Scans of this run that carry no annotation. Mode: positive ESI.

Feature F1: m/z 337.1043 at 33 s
337.104=100 335.180=3 329.975=4 324.973=4 318.146=3 317.185=3 303.127=5 303.065=3 299.166=5 289.088=3
248.022=4 245.076=5 236.099=5 229.059=3 210.044=3 204.945=3 188.124=4 184.013=4 178.045=4 177.128=5
159.056=7 156.077=4 155.023=5 142.090=3 129.101=4

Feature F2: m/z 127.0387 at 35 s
127.037=100 120.985=4 116.967=5 102.969=14 98.983=12 88.025=8 84.960=29

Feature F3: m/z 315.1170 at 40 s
313.327=4 313.219=6 298.149=6 287.994=4 286.008=4 276.903=5 274.968=4 265.897=4 263.089=7 256.010=4
231.048=4 226.092=4 210.899=6 202.093=4 194.997=4 194.097=4 150.062=15 149.060=100 138.090=4 137.003=5
105.034=15

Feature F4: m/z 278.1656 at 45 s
278.167=10 272.911=9 261.155=14 260.187=6 260.150=100 255.976=6 251.088=5 247.081=6 242.168=10 242.137=13
232.153=8 225.012=5 214.141=30 204.042=7 188.974=6 187.015=6 182.905=5 182.038=5 178.998=6 168.064=9
149.013=8 146.117=8 145.070=17 126.066=6 123.119=7 112.989=9 88.951=6 88.041=8

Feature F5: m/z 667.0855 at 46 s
626.996=5 623.413=8 623.081=5 623.027=12 622.026=100 612.843=6 606.245=8 539.989=11 514.048=5 510.822=5
486.902=5 472.545=7 458.964=6 439.278=6 411.421=7 396.952=9 386.080=6 366.769=5 354.995=6 351.948=5
331.952=9 315.933=4 311.922=5 291.941=5 267.945=5 253.945=4 212.906=5 136.067=7

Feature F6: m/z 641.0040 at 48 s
641.006=100 624.053=21 614.975=16 609.911=17 602.153=19 602.010=43 600.316=14 594.987=14 557.682=14 546.020=13
519.242=17 500.269=17 499.090=21 468.694=21 461.151=13 459.934=13 456.028=13 443.967=15 393.970=26 382.013=21
343.059=20 310.957=21 294.035=14 262.995=19 196.947=13 190.936=15 124.038=14 84.980=16

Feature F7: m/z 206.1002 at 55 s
190.078=5 189.072=7 188.071=100 159.093=12 147.063=5 146.061=29 144.080=9 132.076=4 118.069=8

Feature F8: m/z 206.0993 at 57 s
189.071=21 188.070=100 170.062=6 159.092=11 146.061=38 144.080=17 143.074=5 142.064=5 132.081=6 118.064=8

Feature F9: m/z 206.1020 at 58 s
189.073=16 188.071=100 159.089=8 146.060=44 144.080=13 143.071=6 142.067=8 132.086=8 118.065=7

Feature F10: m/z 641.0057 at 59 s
641.003=100 637.654=17 604.532=17 602.010=32 600.693=13 590.629=15 572.551=14 562.390=13 561.165=12 556.852=12
546.915=13 541.912=12 540.928=12 529.068=12 524.508=17 523.441=16 500.975=12 492.021=18 488.917=18 463.482=12
459.150=12 457.944=15 411.994=17 379.986=15 361.931=13 336.102=17 297.060=13 276.987=15

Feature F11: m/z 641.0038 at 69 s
641.008=73 637.991=24 618.697=19 602.022=100 599.270=22 582.018=29 574.002=22 563.573=20 516.758=16 499.865=29
496.013=22 495.853=32 494.487=16 478.212=18 435.771=17 434.948=23 359.245=16 344.888=23 326.814=27 289.966=19
274.928=33 268.974=35 254.996=19 248.979=23 213.992=37 213.018=18 156.030=17 137.064=32

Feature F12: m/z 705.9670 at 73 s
676.994=9 656.580=9 652.480=12 647.247=9 645.015=20 644.019=100 629.835=8 602.035=12 601.960=10 598.095=9
597.532=10 482.222=17 471.145=8 443.934=8 441.043=8 438.955=16 370.672=11 369.132=10 359.886=11 351.961=10
351.806=8 344.988=10 325.335=9 294.861=8 246.094=8 222.900=8 190.009=11 160.994=9

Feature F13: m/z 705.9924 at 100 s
645.005=33 644.943=8 644.008=100 643.911=13 641.035=10 639.427=9 602.054=13 601.247=6 595.810=9 585.729=6
578.283=9 576.946=8 564.888=11 562.876=7 542.842=8 538.006=6 529.789=9 516.505=9 508.983=7 468.384=7
454.902=6 432.491=10 398.978=7 387.992=8 380.261=7 341.195=8 276.974=10 213.921=6

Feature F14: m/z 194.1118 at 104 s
190.956=24 186.030=32 179.052=30 179.023=26 175.025=50 172.950=20 171.970=35 170.977=61 169.970=26 169.120=29
142.023=38 141.972=40 135.049=100 133.036=22

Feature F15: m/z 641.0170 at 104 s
637.357=79 631.449=58 602.037=82 602.008=79 572.484=58 555.772=58 539.996=67 539.200=88 526.592=64 521.274=67
479.840=61 455.370=64 439.916=64 434.081=70 408.055=79 395.279=82 395.041=100 393.975=94 369.023=61 354.253=76
292.938=76 281.090=73 267.943=82 226.025=79 162.871=73 158.966=55 147.057=55 133.046=73

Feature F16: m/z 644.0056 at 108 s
644.012=100 641.000=14 628.822=2 622.040=4 616.088=2 602.025=7 597.166=3 595.323=2 593.461=2 584.980=2
581.370=2 578.969=3 566.552=2 565.344=2 562.965=2 543.095=2 542.016=3 508.953=2 489.390=2 467.044=2
458.987=2 442.309=2 433.481=2 314.079=3 259.897=3 244.893=2 191.936=2 187.908=3

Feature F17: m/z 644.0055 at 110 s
644.009=100 641.007=19 603.844=4 602.922=4 602.093=4 602.030=14 590.357=5 577.727=4 568.340=3 563.042=4
545.997=3 517.224=5 502.358=3 494.930=3 480.830=5 425.051=4 421.922=3 414.048=4 403.431=4 384.707=4
383.256=4 369.157=4 364.948=4 359.050=4 338.659=3 289.931=4 277.017=4 199.020=5

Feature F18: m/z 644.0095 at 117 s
644.008=100 641.000=10 639.135=4 636.200=3 617.986=5 602.014=11 594.988=4 588.379=3 581.261=5 555.971=4
550.370=4 542.002=4 537.146=6 504.585=4 428.041=3 426.072=4 394.023=3 392.127=5 363.858=4 321.044=4
314.077=5 309.106=4 293.998=4 292.050=3 263.018=4 229.974=4 199.974=3 147.079=5

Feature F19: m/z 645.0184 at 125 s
645.009=94 642.029=32 641.511=100 602.688=23 566.442=28 562.220=29 544.588=30 537.923=38 515.144=35 510.916=26
481.173=41 468.037=26 464.911=26 460.217=24 452.985=26 452.077=23 448.913=43 430.015=26 423.851=23 400.931=32
362.059=24 332.189=26 299.057=26 295.001=31 272.711=32 217.062=24 168.049=28 127.028=29

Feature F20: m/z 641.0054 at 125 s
641.002=100 639.201=14 582.013=17 572.081=16 565.298=15 562.007=24 545.115=15 530.202=18 526.556=20 505.292=20
504.877=14 499.048=17 491.208=20 485.877=17 450.145=14 434.237=18 425.321=25 423.176=17 406.985=14 367.660=17
340.030=17 323.912=18 293.058=17 268.083=16 240.949=14 208.946=17 205.088=14 204.087=20

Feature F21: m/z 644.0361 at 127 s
642.017=22 641.511=31 641.003=100 602.014=31 598.959=29 584.560=27 580.760=16 562.155=16 525.199=24 524.051=17
523.899=19 522.512=23 520.444=19 493.677=19 493.022=22 490.510=19 480.739=15 419.418=25 406.888=24 375.279=18
373.026=20 333.133=24 332.935=17 330.045=19 306.892=19 248.972=27 242.889=27 184.040=15

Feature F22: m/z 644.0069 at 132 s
644.013=100 642.169=5 641.505=8 640.988=5 626.084=5 602.380=5 602.031=11 569.758=5 558.818=7 532.057=6
507.103=5 494.106=5 447.118=4 432.023=5 426.060=7 418.718=6 399.903=6 382.985=5 345.883=5 326.970=5
308.897=4 257.952=5 247.932=6 241.035=4 204.085=5 178.045=5 168.968=5 147.063=4

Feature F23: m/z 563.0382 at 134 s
363.009=14 295.007=8 294.019=14 293.012=100 271.031=5

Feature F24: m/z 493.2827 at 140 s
493.276=100 489.255=6 452.004=5 398.994=5 380.078=6 363.071=5 360.155=5 350.176=5 349.256=5 348.122=6
332.088=5 277.281=7 271.052=6 265.082=6 253.094=7 223.079=6 213.983=5 198.160=5 194.929=6 181.045=5
175.070=5 169.130=13 147.082=5 147.043=11 129.141=5 129.126=5 120.057=5 84.082=5

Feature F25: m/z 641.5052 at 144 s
639.658=76 638.235=82 627.300=66 621.983=76 599.958=68 593.527=97 593.319=66 582.595=61 582.022=97 580.886=63
550.936=76 539.074=79 537.657=84 514.404=95 466.884=84 453.444=66 442.994=66 412.840=87 363.018=68 306.145=89
282.075=87 280.068=82 279.124=61 245.042=84 236.097=95 207.064=79 152.082=71 84.085=100

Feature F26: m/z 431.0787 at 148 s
431.083=55 425.039=9 405.154=9 370.975=9 351.043=11 336.916=10 331.235=12 330.262=9 317.023=9 313.199=9
303.078=16 302.069=100 287.012=15 286.022=12 285.024=44 256.155=10 254.932=9 254.096=15 253.034=9 239.041=10
238.107=43 179.010=10 169.095=10 156.013=11 132.929=10 130.013=9 108.045=27 92.051=13

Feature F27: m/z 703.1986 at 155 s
703.205=52 685.196=22 667.191=15 644.007=60 622.036=9 592.037=9 567.449=8 559.990=8 526.034=10 412.015=8
410.822=10 366.146=8 355.964=8 352.098=29 335.097=8 334.089=20 316.076=21 281.086=8 275.093=8 270.076=11
212.915=9 208.057=23 190.051=48 190.022=9 163.057=26 162.053=100 161.064=12 109.028=8

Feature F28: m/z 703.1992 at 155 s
703.202=31 643.990=17 603.112=8 591.365=9 554.999=11 499.448=8 469.045=9 446.899=10 445.124=12 408.438=9
399.049=9 375.088=9 364.994=9 352.108=25 334.102=11 328.983=9 316.082=17 277.071=10 270.075=15 247.020=8
207.054=8 192.058=10 190.050=51 162.055=100 162.007=8 155.007=8 132.961=13 127.039=11

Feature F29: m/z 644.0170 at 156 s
644.015=100 641.523=7 640.970=8 622.044=8 602.023=18 576.754=6 555.908=6 545.032=6 540.991=7 511.370=6
503.766=7 453.943=7 447.007=8 439.247=7 438.052=6 432.702=7 407.134=6 378.019=8 318.214=9 283.013=10
264.021=6 256.051=6 248.928=6 247.096=8 206.079=6 179.049=6 168.028=8 162.057=9

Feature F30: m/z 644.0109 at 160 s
644.015=100 642.122=9 642.001=9 641.001=18 602.036=13 592.040=9 587.220=7 552.105=8 546.423=8 536.237=8
531.285=7 517.998=7 485.793=7 450.059=8 416.181=7 376.334=7 374.865=7 347.127=7 332.162=7 331.951=7
329.155=7 327.939=8 244.063=7 226.929=7 186.058=8 177.059=11 128.120=7 98.060=7

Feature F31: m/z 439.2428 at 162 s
439.242=55 422.162=9 367.164=5 350.133=7 337.198=5 323.089=5 295.218=10 294.221=23 293.202=11 292.202=67
277.190=6 276.207=9 276.176=8 275.168=23 274.189=6 266.039=5 222.134=5 221.127=11 207.121=6 206.120=47
205.107=19 204.100=52 203.111=6 201.058=9 148.045=18 147.044=100 119.050=10 101.949=5

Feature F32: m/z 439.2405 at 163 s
439.244=58 437.108=4 423.220=6 422.155=16 421.212=5 368.166=4 367.164=7 323.088=7 310.113=5 296.105=4
294.219=5 293.208=13 292.202=96 276.184=8 275.175=33 274.192=5 256.055=10 221.127=16 205.103=4 204.100=62
203.122=4 201.059=6 148.045=17 147.044=100 147.010=5 129.139=6

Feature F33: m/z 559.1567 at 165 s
559.156=29 557.355=6 557.218=6 556.142=8 470.693=6 410.126=5 382.456=7 378.394=6 353.106=7 352.141=5
352.103=23 335.103=11 334.088=29 316.084=8 267.971=8 250.939=6 209.058=6 208.060=44 191.108=5 191.051=5
191.029=6 190.050=51 162.055=100 116.054=6 97.025=5 86.103=8 85.030=5 81.036=6

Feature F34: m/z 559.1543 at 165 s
559.154=11 557.231=11 556.323=9 554.998=9 521.958=9 510.251=9 481.883=8 481.165=9 471.088=8 440.531=8
431.716=9 430.953=8 422.486=11 393.054=8 352.098=23 335.101=9 334.093=52 299.067=8 280.082=8 268.036=8
214.061=12 208.061=77 196.906=10 195.080=8 190.055=31 162.056=100 145.050=8 129.105=8

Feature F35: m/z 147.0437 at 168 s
147.046=100 145.046=5 137.006=11 130.092=9 128.049=9 125.005=8 120.053=10 119.044=21 105.968=7 91.054=30
80.993=8 78.999=6

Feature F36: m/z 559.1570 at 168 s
559.154=11 557.619=5 540.005=4 458.731=4 353.106=10 352.102=10 352.077=6 347.192=5 334.094=39 317.104=5
316.089=6 280.091=6 270.074=4 249.111=4 247.094=5 227.014=4 208.060=8 201.111=6 191.053=9 190.051=22
163.056=8 162.055=100 150.059=4 144.042=4 126.057=4 121.033=4 118.085=7 96.056=4

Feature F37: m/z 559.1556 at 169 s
559.152=26 557.322=7 546.745=6 463.980=6 455.021=8 453.034=8 433.117=8 397.168=6 396.873=6 368.103=5
352.102=35 335.059=5 334.327=6 334.088=23 332.919=6 316.084=13 311.379=5 270.067=5 242.195=5 216.053=7
209.062=9 208.061=35 204.071=5 190.048=59 163.063=19 162.054=100 134.062=11 85.029=5

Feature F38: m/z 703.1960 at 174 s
703.197=68 644.009=80 632.236=9 628.029=11 604.012=12 586.779=10 545.418=10 536.096=12 535.094=12 524.056=9
478.124=11 434.979=9 419.140=10 352.075=10 348.017=19 334.084=13 330.127=13 321.044=10 262.943=10 262.066=11
208.063=30 207.064=15 191.051=17 190.049=27 163.060=22 162.054=100 160.021=9 109.023=9

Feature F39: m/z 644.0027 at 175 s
644.008=100 640.993=12 622.018=8 609.419=6 591.037=7 540.011=5 532.575=7 531.695=11 516.123=5 510.143=7
493.660=6 470.176=5 463.106=6 456.042=6 391.236=7 374.834=7 368.403=6 364.238=6 353.945=5 350.249=6
337.100=6 267.938=8 198.081=7 183.127=8 179.125=6 177.058=6 170.014=5 141.155=6

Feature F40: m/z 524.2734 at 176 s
524.277=100 521.708=5 521.270=6 471.394=5 449.003=6 432.906=5 424.904=5 424.335=5 412.254=5 394.367=6
390.873=6 349.256=5 348.229=6 313.090=7 305.186=6 276.177=8 275.183=6 267.170=7 254.070=5 237.042=6
210.068=5 204.104=6 181.050=5 178.063=7 177.055=34 147.047=6 145.028=17 128.106=11

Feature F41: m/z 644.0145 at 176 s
644.013=100 641.442=13 641.001=19 628.380=8 598.101=8 581.290=8 578.891=10 547.630=9 542.916=9 536.693=10
524.208=11 516.875=11 511.255=9 495.440=8 495.118=8 475.455=9 412.990=8 386.012=10 357.865=9 317.076=9
310.891=9 287.988=8 276.075=9 251.160=13 246.979=8 199.968=10 110.073=10 80.950=9

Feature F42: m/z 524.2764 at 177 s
524.275=100 521.249=10 508.621=7 497.761=9 495.169=6 441.200=12 422.016=6 378.234=15 351.415=7 348.228=27
346.902=7 322.006=8 317.133=6 308.096=7 306.196=6 305.174=13 275.178=10 255.111=6 232.002=8 204.104=18
192.880=6 178.053=7 177.053=27 147.044=9 142.090=6 141.107=6 128.110=11 116.068=6

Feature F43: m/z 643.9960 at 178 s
641.500=23 641.261=19 641.004=100 630.277=18 604.296=20 602.029=35 601.363=20 583.390=19 575.757=20 530.008=20
524.866=20 503.129=20 457.050=19 447.369=19 416.005=32 412.050=29 410.265=24 388.217=18 373.968=19 372.988=20
369.045=20 357.085=23 314.079=22 311.932=22 309.139=24 275.066=31 157.071=21 83.021=24

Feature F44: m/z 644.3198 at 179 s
640.997=22 590.289=18 583.902=19 543.619=27 537.967=26 527.437=18 526.076=22 468.283=18 439.069=25 428.702=24
427.043=19 414.402=19 414.237=18 375.206=21 361.020=27 329.955=19 313.117=31 312.198=18 306.195=37 306.153=21
305.177=19 290.935=28 272.794=19 271.135=22 209.094=20 194.955=18 189.096=26 177.054=100

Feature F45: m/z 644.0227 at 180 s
644.016=100 641.004=8 640.948=5 605.307=6 604.093=6 584.213=7 560.329=6 549.115=5 545.073=5 542.011=6
534.097=7 498.071=5 494.261=6 485.563=5 464.412=6 405.494=6 379.048=6 342.216=7 338.971=6 326.917=7
326.774=5 320.927=5 311.940=5 234.113=13 204.101=8 177.051=6 175.046=6 106.025=5

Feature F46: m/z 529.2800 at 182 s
529.285=100 490.046=5 469.401=10 461.479=6 458.520=6 422.207=9 421.212=30 401.046=7 369.150=5 342.983=6
323.106=5 277.077=5 275.173=27 255.046=9 233.146=5 225.191=6 218.122=17 215.127=5 211.138=7 209.127=5
205.106=14 204.103=56 204.070=5 180.898=5 149.055=5 147.042=26 128.070=5 119.049=12

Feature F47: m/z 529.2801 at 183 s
529.278=100 503.092=7 500.210=5 468.885=4 457.086=5 452.515=5 449.907=5 422.217=10 421.216=43 403.044=4
375.032=5 348.002=4 340.091=4 331.949=6 287.949=4 275.175=16 275.140=5 263.072=4 232.021=7 218.119=15
205.104=5 204.102=60 201.056=8 163.061=6 147.046=43 129.141=7 126.947=4 126.026=5

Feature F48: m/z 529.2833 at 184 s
529.281=100 526.119=7 479.895=7 477.184=7 475.767=7 421.212=45 421.129=7 381.227=9 367.793=6 343.916=6
337.134=11 323.098=10 275.176=37 266.968=6 255.204=7 248.988=7 222.006=7 219.117=9 218.116=24 205.102=13
204.100=68 180.102=7 162.096=6 153.108=6 148.052=13 147.043=48 138.926=8 135.065=6

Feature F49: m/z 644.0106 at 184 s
644.019=100 641.329=7 640.984=13 640.873=7 622.794=6 603.014=10 594.300=7 580.155=6 563.530=6 555.220=7
521.731=7 519.291=6 516.618=6 498.143=6 497.450=7 484.106=7 480.155=6 474.157=7 465.149=6 454.817=6
384.980=8 305.091=6 291.933=6 252.119=7 242.041=6 219.120=7 203.117=6 194.056=6

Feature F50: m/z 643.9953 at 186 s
642.176=61 641.320=61 641.007=100 577.135=57 562.027=43 545.752=59 526.276=50 524.623=46 465.671=44 465.165=52
455.984=46 451.129=50 447.111=44 434.059=44 427.093=46 418.056=46 396.965=54 394.998=52 388.872=48 319.025=61
299.135=52 282.980=44 282.034=41 250.124=56 243.926=44 227.918=46 222.082=52 188.036=85

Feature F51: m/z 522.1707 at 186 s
515.004=5 467.804=7 467.302=5 459.120=5 431.016=7 423.906=6 401.933=5 346.112=9 345.117=20 327.096=8
312.190=5 301.112=11 284.095=6 275.124=6 255.113=15 250.112=6 244.193=5 229.949=5 209.017=6 181.100=6
178.035=5 177.054=100 177.012=7 176.928=6 149.060=6 146.036=6 145.028=17 144.993=6

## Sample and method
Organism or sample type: Homo sapiens
Mass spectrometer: impact
Study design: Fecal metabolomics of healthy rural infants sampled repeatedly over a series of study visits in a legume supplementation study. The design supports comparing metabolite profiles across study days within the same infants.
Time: day 6
Extract: ethanol-water (9:1)
Clinical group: healthy
Material: feces
Method: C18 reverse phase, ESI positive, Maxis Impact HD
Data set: Malawi Legume Study
Keywords: Stool, metabolomics
